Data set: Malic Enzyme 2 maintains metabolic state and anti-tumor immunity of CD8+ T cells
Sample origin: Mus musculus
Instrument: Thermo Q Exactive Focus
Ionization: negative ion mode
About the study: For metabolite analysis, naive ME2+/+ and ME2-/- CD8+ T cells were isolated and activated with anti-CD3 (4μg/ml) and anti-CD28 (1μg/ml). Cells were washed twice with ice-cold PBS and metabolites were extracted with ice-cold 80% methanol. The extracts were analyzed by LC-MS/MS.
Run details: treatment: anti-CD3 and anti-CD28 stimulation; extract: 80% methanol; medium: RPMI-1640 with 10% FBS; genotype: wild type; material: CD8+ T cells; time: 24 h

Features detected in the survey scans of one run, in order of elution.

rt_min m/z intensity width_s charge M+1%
20.29 95.980 4.3e5 74 - -
20.31 176.984 5.8e5 10 - -
20.31 127.001 4.2e5 136 - -
20.32 236.993 1.4e6 102 - -
20.32 171.103 7.1e5 9 - -
20.36 254.962 1.8e5 18 - -
20.39 130.088 4.5e5 19 - -
20.40 96.970 2.1e6 6 - -
20.40 76.970 1.4e6 8 - -
20.40 121.030 1.1e6 9 - -
20.40 115.040 8.5e5 8 - -
20.42 171.103 8.3e5 12 - -
20.42 155.002 8.0e5 8 - -
20.43 76.970 1.6e6 17 - -
20.43 176.984 5.6e5 5 - -
20.43 174.947 2.9e5 153 - -
20.43 178.984 1.8e5 15 - -
20.45 96.970 2.0e6 16 - -
20.45 201.021 2.3e5 23 - -
20.49 176.984 6.5e5 5 - -
20.49 96.978 2.6e5 17 - -
20.54 202.988 9.2e5 26 - -
20.54 187.010 4.3e5 223 - -
20.54 216.999 2.8e5 4 - -
20.55 91.030 1.9e5 20 - -
20.55 122.036 1.6e5 35 - -
20.57 83.025 1.3e6 54 1 4
20.57 115.040 9.4e5 13 - -
20.57 73.030 5.2e5 6 - -
20.57 96.978 2.6e5 4 - -
20.60 261.029 1.8e5 194 - -
20.63 236.993 1.5e6 26 - -
20.63 78.959 8.1e5 7 - -
20.63 171.103 7.0e5 8 - -
20.64 176.984 5.9e5 11 - -
20.64 73.030 4.8e5 4 - -
20.66 121.030 1.1e6 6 - -
20.66 98.025 5.8e5 15 - -
20.66 143.072 2.3e5 69 - -
20.66 201.021 2.3e5 24 - -
20.67 174.956 1.9e5 5 - -
20.69 73.030 5.0e5 6 - -
20.74 75.009 7.7e5 110 - -
20.74 78.959 7.7e5 26 - -
20.78 76.970 1.5e6 7 - -
20.78 154.948 1.4e6 14 - -
20.80 171.103 7.3e5 11 - -
20.80 73.030 5.7e5 20 - -
20.80 96.978 2.9e5 19 - -
20.81 115.040 9.3e5 21 - -
20.83 96.970 1.7e6 13 - -
20.83 76.970 1.5e6 6 - -
20.83 154.948 1.4e6 4 - -
20.83 202.988 8.7e5 10 - -
20.83 130.088 4.6e5 75 - -
20.83 237.993 2.2e5 188 - -
20.84 176.984 5.6e5 8 - -
20.89 173.958 4.5e5 160 - -
20.90 154.948 1.5e6 7 - -
20.90 683.269 4.4e5 27 1 35
20.92 155.002 8.6e5 5 - -
20.93 194.982 2.0e5 22 - -
20.93 178.984 1.9e5 34 - -
20.95 166.984 5.1e5 196 - -
20.99 171.103 6.8e5 10 - -
20.99 96.978 2.7e5 6 - -
21.01 196.995 1.3e6 176 - -
21.01 121.030 1.1e6 23 - -
21.01 238.990 2.6e5 203 - -
21.01 201.021 2.3e5 26 - -
21.01 254.949 1.8e5 117 - -
21.03 154.948 1.5e6 5 - -
21.03 96.970 1.5e6 8 - -
21.03 138.020 5.3e5 55 - -
21.03 155.947 1.9e5 86 - -
21.03 201.028 1.4e5 12 - -
21.04 236.993 1.4e6 103 - -
21.06 76.970 1.7e6 16 - -
21.06 171.139 9.1e5 26 - -
21.06 202.988 8.1e5 11 - -
21.06 179.038 2.6e5 15 - -
21.07 154.948 1.6e6 8 - -
21.07 75.009 9.3e5 14 - -
21.07 171.103 7.6e5 15 - -
21.07 98.025 7.4e5 27 - -
21.09 103.040 1.7e5 226 - -
21.13 166.984 4.6e5 9 - -
21.13 179.038 2.8e5 12 - -
21.15 96.970 1.4e6 5 - -
21.15 121.030 1.1e6 10 - -
21.15 194.940 1.4e5 56 - -
21.16 115.040 9.7e5 16 - -
21.18 176.984 6.3e5 16 - -
21.19 174.955 3.1e5 27 - -
21.21 83.025 1.2e6 26 - -
21.21 75.009 1.2e6 7 - -
21.22 76.970 1.5e6 4 - -
21.22 121.030 1.1e6 13 - -
21.24 155.002 9.2e5 28 - -
21.24 78.959 5.7e5 16 - -
21.24 178.984 2.0e5 16 - -
21.30 154.948 1.5e6 14 - -
21.30 171.103 7.1e5 6 - -
21.30 74.025 2.4e5 110 - -
21.33 76.970 1.5e6 8 - -
21.33 196.995 1.4e6 28 - -
21.39 83.025 1.0e6 11 1 5
21.39 98.025 8.5e5 16 1 6
21.39 85.004 6.6e5 32 - -
21.39 201.020 2.1e5 6 - -
21.41 75.009 1.3e6 17 - -
21.42 76.970 1.5e6 6 - -
21.44 98.025 8.3e5 7 - -
21.44 203.023 6.7e5 47 - -
21.45 176.984 5.3e5 13 - -
21.45 73.030 4.5e5 4 - -
21.47 155.002 9.6e5 14 - -
21.47 129.056 5.3e5 155 - -
21.48 115.040 9.2e5 7 1 10
21.48 201.020 1.6e5 5 - -
21.50 202.988 6.7e5 107 - -
21.50 176.936 4.9e5 104 - -
21.53 83.025 1.1e6 8 - -
21.53 73.030 5.2e5 14 - -
21.56 76.970 1.5e6 6 - -
21.57 178.984 2.3e5 25 - -
21.60 83.025 8.7e5 9 - -
21.62 157.124 4.5e5 47 - -
21.63 194.982 1.8e5 14 - -
21.63 194.940 1.6e5 16 - -
21.70 155.002 9.6e5 4 1 3
21.70 171.139 9.5e5 28 - -
21.70 78.959 5.1e5 39 - -
21.71 76.970 1.6e6 8 - -
21.71 121.030 1.1e6 29 - -
21.71 174.955 3.8e5 12 - -
21.71 217.007 1.6e5 3 - -
21.73 171.103 7.6e5 17 - -
21.73 95.980 4.4e5 32 - -
21.74 83.025 1.0e6 5 - -
21.74 98.025 9.5e5 13 - -
21.74 115.040 8.7e5 16 - -
21.74 85.004 6.5e5 44 - -
21.74 72.993 4.1e5 28 - -
21.77 76.970 1.5e6 4 - -
21.80 141.019 1.6e5 9 - -
21.82 196.995 1.6e6 17 - -
21.82 96.970 1.1e6 10 - -
21.82 138.020 5.1e5 19 - -
21.82 178.984 1.9e5 4 - -
21.82 194.982 1.7e5 16 - -
21.83 176.984 5.7e5 17 - -
21.86 76.970 1.7e6 4 - -
21.86 75.009 1.3e6 35 - -
21.86 83.025 1.1e6 17 - -
21.88 115.040 8.8e5 5 - -
21.89 121.030 1.1e6 17 - -
21.91 129.056 4.5e5 13 - -
21.94 196.995 1.6e6 10 - -
21.94 171.103 7.0e5 5 - -
21.94 73.030 5.3e5 50 - -
21.94 174.955 4.0e5 10 - -
21.95 76.970 1.6e6 6 - -
21.95 96.970 1.0e6 9 - -
21.97 115.040 8.6e5 5 - -
21.97 98.025 7.2e5 6 - -
22.03 201.021 2.2e5 37 - -
22.03 194.940 1.7e5 9 - -
22.04 176.984 5.3e5 12 - -
22.07 194.982 1.4e5 9 - -
22.09 138.020 4.9e5 27 1 10
22.11 96.970 1.1e6 13 - -
22.11 178.984 2.6e5 11 - -
22.12 196.995 1.7e6 9 - -
22.12 121.030 1.1e6 10 - -
22.12 115.040 9.8e5 9 - -
22.12 171.103 7.1e5 5 - -
22.14 76.970 1.6e6 11 - -
22.14 98.025 9.7e5 8 - -
22.14 130.088 4.6e5 21 - -
22.14 194.940 1.9e5 8 - -
22.14 270.926 1.8e5 257 - -
22.14 217.008 1.6e5 7 - -
22.15 201.020 2.3e5 5 - -
22.17 83.025 1.1e6 6 - -
22.18 75.009 1.6e6 5 - -
22.18 85.004 8.8e5 22 - -
22.18 72.993 5.4e5 61 - -
22.23 171.103 7.5e5 19 - -
22.27 194.940 1.5e5 9 - -
22.32 76.970 1.6e6 6 - -
22.32 75.009 1.2e6 4 - -
22.32 155.002 1.0e6 42 - -
22.32 96.970 9.3e5 16 - -
22.33 196.995 1.7e6 12 - -
22.33 176.984 5.6e5 16 - -
22.36 121.030 1.0e6 10 - -
22.41 194.940 1.6e5 5 - -
22.42 115.040 8.9e5 12 - -
22.47 166.984 5.7e5 87 - -
22.47 174.955 4.5e5 34 - -
22.49 196.995 1.7e6 11 - -
22.49 178.984 2.7e5 18 - -
22.50 171.103 7.1e5 5 - -
22.52 121.030 1.1e6 15 - -
22.52 96.970 9.2e5 28 - -
22.52 157.124 4.6e5 69 - -
22.52 179.038 3.1e5 99 - -
22.52 108.021 2.1e5 55 - -
22.56 155.002 1.0e6 14 - -
22.56 73.030 5.0e5 7 - -
22.56 95.980 4.3e5 80 - -
22.58 75.009 1.5e6 9 - -
22.58 98.025 8.3e5 6 1 7
22.58 176.984 5.6e5 11 - -
22.59 83.025 1.1e6 33 - -
22.59 85.004 7.4e5 25 - -
22.59 173.958 6.6e5 91 - -
22.64 154.948 2.3e6 37 - -
22.64 232.925 1.0e6 75 - -
22.65 178.984 2.8e5 9 - -
22.68 75.009 1.4e6 5 - -
22.68 171.139 8.9e5 55 - -
22.68 171.103 7.0e5 7 - -
22.70 121.030 1.1e6 4 - -
22.70 98.025 8.4e5 13 - -
22.70 73.030 5.2e5 16 - -
22.70 194.940 2.1e5 40 - -
22.70 117.020 2.0e5 5 - -
22.71 198.992 1.6e5 168 - -
22.73 178.984 2.4e5 5 - -
22.76 121.030 1.1e6 3 - -
22.76 171.103 7.2e5 7 - -
22.78 143.072 2.4e5 273 - -
22.79 76.970 1.7e6 11 - -
22.81 196.995 1.9e6 27 - -
22.81 155.002 1.0e6 6 - -
22.87 176.984 6.1e5 14 - -
22.88 171.103 6.7e5 6 - -
22.90 121.030 1.1e6 18 - -
22.90 202.027 3.5e5 27 - -
22.91 75.009 1.4e6 14 - -
22.91 83.025 1.1e6 26 - -
22.91 98.025 7.9e5 10 - -
22.93 76.970 1.7e6 4 - -
22.94 96.970 8.1e5 7 - -
22.94 173.958 6.7e5 14 - -
22.94 138.020 5.0e5 14 - -
22.99 76.970 1.7e6 4 - -
22.99 171.103 7.2e5 12 - -
23.02 178.984 2.6e5 11 - -
23.03 176.984 5.8e5 16 - -
23.06 178.984 2.5e5 4 - -
23.11 75.009 1.5e6 6 - -
23.11 179.038 3.4e5 21 - -
23.13 85.004 7.4e5 39 - -
23.13 72.993 4.4e5 27 - -
23.16 171.140 6.6e5 5 - -
23.16 178.984 2.6e5 5 - -
23.17 76.970 1.8e6 12 - -
23.17 121.030 1.0e6 8 - -
23.17 98.025 8.7e5 19 - -
23.19 83.025 8.4e5 10 - -
23.19 96.970 7.6e5 15 - -
23.19 78.959 3.7e5 109 - -
23.26 155.002 1.0e6 7 - -
23.26 115.040 9.2e5 23 - -
23.26 173.958 6.6e5 33 - -
23.28 76.970 1.6e6 6 - -
23.29 121.030 1.1e6 12 - -
23.32 83.025 9.2e5 5 - -
23.32 171.103 8.0e5 16 - -
23.32 202.988 4.7e5 104 - -
23.34 130.088 4.3e5 9 - -
23.34 179.038 3.1e5 5 - -
23.34 178.984 2.9e5 9 - -
23.34 202.027 2.8e5 20 - -
23.35 76.970 1.7e6 5 - -
23.35 115.040 8.7e5 17 - -
23.35 98.025 6.9e5 5 - -
23.40 178.984 2.7e5 11 - -
23.41 121.030 1.0e6 3 - -
23.43 138.020 4.5e5 15 - -
23.44 76.970 1.7e6 10 - -
23.44 155.002 1.1e6 10 - -
23.46 96.970 6.7e5 8 - -
23.49 75.009 1.5e6 24 - -
23.49 194.940 1.8e5 11 - -
23.52 154.948 2.3e6 77 - -
23.52 196.995 1.9e6 40 - -
23.54 179.038 3.7e5 29 - -
23.55 96.970 6.9e5 8 - -
23.57 194.940 2.3e5 16 - -
23.58 75.009 1.5e6 5 - -
23.58 178.984 3.1e5 61 - -
23.58 202.027 2.8e5 16 - -
23.60 171.139 9.0e5 8 - -
23.61 96.978 3.2e5 113 - -
23.63 121.030 1.1e6 5 - -
23.66 115.040 8.9e5 5 - -
23.66 73.030 5.2e5 42 - -
23.67 146.966 5.4e5 12 - -
23.69 76.970 1.6e6 5 - -
23.69 117.020 2.2e5 227 - -
23.70 85.004 7.2e5 16 - -
23.70 171.103 7.0e5 5 - -
23.72 155.002 1.1e6 25 1 4
23.72 98.025 8.1e5 12 - -
23.72 96.970 6.9e5 6 - -
23.72 138.020 4.7e5 18 - -
23.77 173.958 6.2e5 10 - -
23.78 121.030 1.1e6 21 - -
23.78 115.040 9.1e5 7 - -
23.78 96.970 6.2e5 5 - -
23.78 101.025 3.1e5 586 - -
23.80 129.056 5.1e5 57 - -
23.80 157.124 4.6e5 59 - -
23.81 171.103 7.1e5 7 - -
23.86 196.995 1.9e6 15 - -
23.86 176.984 6.8e5 46 - -
23.87 76.970 1.7e6 5 - -
23.87 96.970 6.9e5 4 - -
23.87 202.027 2.8e5 12 - -
23.89 75.009 1.5e6 16 - -
23.90 146.966 5.6e5 22 - -
23.95 96.970 6.1e5 4 - -
23.95 217.006 1.4e5 8 - -
23.96 155.002 1.1e6 24 - -
23.96 171.139 9.0e5 9 - -
23.96 115.040 8.9e5 19 - -
23.96 166.984 6.2e5 54 - -
23.99 96.970 6.4e5 27 - -
23.99 194.940 2.1e5 16 - -
24.02 76.970 1.7e6 13 - -
24.04 98.025 8.6e5 20 - -
24.04 179.038 3.6e5 21 - -
24.08 194.940 2.1e5 16 - -
24.10 173.958 6.4e5 5 - -
24.10 202.027 2.6e5 36 - -
24.13 171.139 8.9e5 6 - -
24.13 171.103 6.5e5 5 - -
24.15 76.970 1.7e6 7 - -
24.16 83.025 8.7e5 8 1 5
24.18 121.030 1.1e6 12 - -
24.19 166.984 6.1e5 15 - -
24.19 173.958 6.0e5 8 - -
24.19 73.030 5.3e5 5 - -
24.21 196.995 1.9e6 24 - -
24.24 103.040 1.6e5 140 - -
24.28 115.040 8.8e5 13 - -
24.30 98.025 9.8e5 13 - -
24.30 171.140 7.7e5 5 - -
24.30 171.103 7.1e5 5 - -
24.30 73.030 4.8e5 6 - -
24.34 154.948 2.0e6 4 - -
24.34 76.970 1.5e6 11 - -
24.37 171.103 6.7e5 5 - -
24.37 72.993 4.9e5 34 - -
24.39 196.995 1.9e6 4 - -
24.39 75.009 1.6e6 20 - -
24.39 121.030 1.1e6 9 - -
24.39 171.139 8.4e5 11 - -
24.39 85.004 7.9e5 35 - -
24.40 155.002 9.9e5 6 - -
24.40 127.001 3.6e5 123 - -
24.42 129.056 5.2e5 26 - -
24.45 196.995 1.9e6 5 - -
24.45 173.958 6.3e5 20 - -
24.45 179.038 3.5e5 35 - -
24.47 171.103 6.6e5 6 - -
24.47 204.971 1.9e5 152 - -
24.48 174.955 3.9e5 5 - -
24.51 154.948 2.3e6 21 - -
24.51 246.982 1.9e5 95 - -
24.53 121.030 1.1e6 11 - -
24.54 171.103 6.9e5 7 - -
24.56 76.970 1.6e6 5 - -
24.57 115.040 9.8e5 15 - -
24.57 171.139 7.9e5 11 - -
24.59 129.056 5.5e5 15 - -
24.60 75.009 1.6e6 18 - -
24.60 87.009 2.5e5 586 - -
24.62 176.984 6.8e5 23 - -
24.62 194.940 2.1e5 22 - -
24.62 202.027 2.0e5 15 - -
24.63 76.970 1.7e6 5 - -
24.65 178.984 2.7e5 14 - -
24.75 83.025 1.0e6 15 - -
24.75 73.030 5.1e5 33 - -
24.78 228.932 1.7e5 119 - -
24.80 121.030 1.1e6 16 - -
24.81 75.009 1.4e6 9 - -
24.81 202.027 1.9e5 16 - -
24.83 76.970 1.9e6 9 - -
24.86 178.984 2.9e5 7 - -
24.90 157.087 3.9e5 80 - -
24.93 146.966 5.5e5 50 - -
24.95 76.970 2.0e6 9 - -
24.95 173.958 7.6e5 5 - -
24.95 96.978 3.6e5 70 - -
